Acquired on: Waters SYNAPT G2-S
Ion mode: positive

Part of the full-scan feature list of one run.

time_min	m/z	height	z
3.47	116.017	4.4e2	-
3.47	218.085	4.4e2	-
3.48	254.149	2.6e3	-
3.48	189.125	2.5e3	-
3.48	137.060	2.5e3	-
3.48	269.149	2.4e3	-
3.48	156.102	2.4e3	-
3.48	417.117	2.3e3	1
3.48	126.022	2.3e3	-
3.48	195.137	2.3e3	-
3.48	133.101	2.2e3	-
3.48	231.134	2.1e3	-
3.48	366.117	2.1e3	-
3.48	210.113	2.1e3	-
3.48	501.188	1.9e3	-
3.48	203.082	1.9e3	-
3.48	175.148	1.9e3	-
3.48	207.138	1.8e3	-
3.48	259.095	1.8e3	-
3.48	199.107	1.8e3	-
3.48	132.066	1.8e3	-
3.48	149.096	1.7e3	-
3.48	118.065	1.7e3	-
3.48	135.056	1.6e3	-
3.48	135.117	1.6e3	-
3.48	280.135	1.5e3	-
3.48	163.039	1.5e3	-
3.48	181.086	1.5e3	-
3.48	364.138	1.4e3	-
3.48	242.012	1.4e3	-
3.48	149.060	1.4e3	-
3.48	213.124	1.3e3	-
3.48	286.140	1.3e3	-
3.48	166.097	1.3e3	-
3.48	146.060	1.2e3	-
3.48	297.144	1.2e3	-
3.48	116.034	1.2e3	-
3.48	215.139	1.2e3	-
3.48	144.065	1.1e3	-
3.48	240.133	1.1e3	-
3.48	221.092	1.1e3	-
3.48	107.086	1.1e3	-
3.48	127.039	1.1e3	-
3.48	121.101	1.1e3	-
3.48	130.065	1.0e3	-
3.48	190.086	1.0e3	-
3.48	153.066	1.0e3	-
3.48	333.152	1.0e3	-
3.48	158.060	1.0e3	-
3.48	237.149	9.9e2	-
3.48	219.138	9.4e2	-
3.48	136.076	9.3e2	-
3.48	167.071	9.1e2	-
3.48	130.050	9.1e2	-
3.48	171.115	9.0e2	-
3.48	163.076	9.0e2	-
3.48	164.038	8.9e2	-
3.48	168.066	8.9e2	-
3.48	205.122	8.8e2	-
3.48	130.086	8.8e2	-
3.48	183.114	8.3e2	-
3.48	433.126	8.3e2	-
3.48	151.076	8.3e2	-
3.48	131.085	8.2e2	-
3.48	223.133	8.2e2	-
3.48	121.065	8.2e2	-
3.48	182.081	8.0e2	-
3.48	176.070	7.9e2	-
3.48	174.091	7.5e2	-
3.48	193.158	7.5e2	-
3.48	211.108	7.5e2	-
3.48	311.159	7.5e2	-
3.48	135.081	7.4e2	-
3.48	247.107	7.1e2	-
3.48	210.077	7.0e2	-
3.48	237.124	6.9e2	-
3.48	105.070	6.9e2	-
3.48	298.091	6.8e2	-
3.48	149.071	6.8e2	-
3.48	227.102	6.7e2	-
3.48	185.130	6.7e2	-
3.48	272.124	6.7e2	-
3.48	190.050	6.5e2	-
3.48	195.101	6.5e2	-
3.48	239.070	6.4e2	-
3.48	263.105	6.4e2	-
3.48	164.107	6.3e2	-
3.48	195.077	6.3e2	-
3.48	159.080	6.2e2	-
3.48	262.087	6.2e2	-
3.48	225.149	6.1e2	-
3.48	192.102	5.9e2	-
3.48	191.070	5.9e2	-
3.48	315.155	5.8e2	-
3.48	167.106	5.7e2	-
3.48	132.081	5.6e2	-
3.48	197.080	5.6e2	-
3.48	209.092	5.5e2	-
3.48	207.066	5.5e2	-
3.48	344.151	5.4e2	-
